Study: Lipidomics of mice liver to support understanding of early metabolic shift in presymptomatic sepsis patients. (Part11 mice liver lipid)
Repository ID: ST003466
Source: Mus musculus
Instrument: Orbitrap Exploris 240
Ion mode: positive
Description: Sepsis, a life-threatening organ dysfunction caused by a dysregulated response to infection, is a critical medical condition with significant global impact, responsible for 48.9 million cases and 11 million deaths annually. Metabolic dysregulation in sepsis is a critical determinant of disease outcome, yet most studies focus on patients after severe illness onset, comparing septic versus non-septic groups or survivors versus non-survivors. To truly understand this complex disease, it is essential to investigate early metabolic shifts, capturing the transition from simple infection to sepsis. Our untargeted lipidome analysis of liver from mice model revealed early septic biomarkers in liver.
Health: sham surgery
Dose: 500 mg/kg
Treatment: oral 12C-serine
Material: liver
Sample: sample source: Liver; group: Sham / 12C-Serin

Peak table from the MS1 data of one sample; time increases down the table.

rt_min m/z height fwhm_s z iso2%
9.40 242.121 3.4e5 5 - -
9.40 757.621 2.7e5 5 - -
9.41 731.542 7.4e5 10 1 -
9.41 400.272 6.4e5 5 - -
9.41 1201.831 6.1e5 8 2 -
9.41 918.548 5.6e5 13 - -
9.41 834.510 5.0e5 16 - -
9.41 866.527 4.2e5 13 - -
9.41 932.518 4.0e5 9 - -
9.41 1209.350 4.0e5 10 2 -
9.41 804.622 3.9e5 11 - -
9.41 227.450 3.7e5 11 - -
9.41 1188.827 3.4e5 3 - -
9.41 726.540 2.6e5 7 - -
9.41 274.274 2.5e5 78 - -
9.42 203.086 1.3e6 8 - -
9.42 1447.073 1.0e6 9 1 -
9.42 880.533 7.8e5 12 1 -
9.42 847.545 6.2e5 10 - -
9.42 1200.841 4.6e5 7 - -
9.42 822.596 4.6e5 12 - -
9.42 828.555 4.6e5 11 - -
9.42 689.501 4.5e5 10 - -
9.42 526.432 3.3e5 6 - -
9.43 1185.351 1.5e6 7 2 -
9.43 1151.363 1.3e6 7 2 -
9.43 813.550 1.3e6 10 2 -
9.43 912.528 1.1e6 14 1 -
9.43 762.556 1.0e6 7 - -
9.43 944.540 1.0e6 14 - -
9.43 840.527 9.5e5 12 1 44
9.43 994.527 6.2e5 10 - -
9.43 1227.334 4.4e5 7 2 -
9.43 974.499 4.2e5 13 - -
9.43 700.528 3.9e5 11 - -
9.43 879.031 3.5e5 11 - -
9.43 783.535 3.3e5 9 - -
9.44 1162.354 8.8e5 7 2 -
9.44 203.081 7.7e5 9 - -
9.44 1159.349 7.1e5 8 2 -
9.44 818.640 5.5e5 15 - -
9.44 980.515 5.4e5 7 - -
9.44 829.559 4.8e5 12 - -
9.44 868.546 4.3e5 13 - -
9.44 834.679 3.8e5 12 - -
9.44 784.639 3.2e5 10 - -
9.44 822.543 2.4e5 5 - -
9.44 400.773 2.0e5 7 - -
9.45 916.548 1.8e6 12 1 -
9.45 730.539 1.1e6 10 - -
9.45 1224.330 3.5e5 7 2 -
9.45 817.068 3.2e5 9 - -
9.45 222.113 2.6e5 11 - -
9.46 1193.342 8.2e5 10 2 -
9.46 760.416 6.2e5 9 3 -
9.46 791.059 3.1e5 9 - -
9.46 1161.862 3.0e5 5 - -
9.46 338.342 2.0e5 6 - -
9.47 399.770 1.2e6 12 - -
9.47 820.586 5.7e5 14 - -
9.47 1202.827 4.4e5 7 - -
9.47 815.560 4.0e5 12 2 -
9.47 239.149 2.0e5 7 - -
9.48 833.673 6.5e5 12 - -
9.48 927.248 5.0e5 9 1 72
9.48 783.640 4.5e5 13 - -
9.48 752.560 3.9e5 17 - -
9.48 977.514 3.2e5 5 - -
9.48 896.498 3.2e5 10 - -
9.50 867.542 8.3e5 14 - -
9.50 861.522 3.3e5 8 - -
9.50 484.385 2.3e5 11 - -
9.50 368.425 2.1e5 6 - -
9.51 945.544 5.5e5 13 - -
9.51 874.344 2.7e5 5 - -
9.51 830.560 2.6e5 5 - -
9.51 408.368 1.9e5 3 - -
9.52 846.309 7.3e5 7 1 82
9.52 926.254 6.0e5 14 - -
9.52 614.484 1.7e5 5 - -
9.53 897.183 7.8e5 10 1 23
9.53 282.905 2.7e5 11 - -
9.53 860.327 1.7e5 5 - -
9.54 895.185 1.6e6 9 - -
9.54 922.215 2.8e5 7 - -
9.54 954.280 2.6e5 5 - -
9.54 690.263 2.3e5 5 - -
9.54 932.621 2.2e5 4 - -
9.54 350.254 2.2e5 8 - -
9.54 932.520 2.0e5 5 - -
9.54 242.121 1.7e5 4 - -
9.54 361.366 1.7e5 6 - -
9.54 983.310 1.6e5 5 - -
9.55 923.218 3.0e5 5 1 -
9.55 214.918 2.4e5 8 - -
9.55 663.495 2.1e5 5 - -
9.55 232.928 1.5e5 4 - -
9.56 288.922 2.4e5 5 - -
9.58 597.594 4.1e5 5 - -
9.58 1320.080 4.1e5 5 1 -
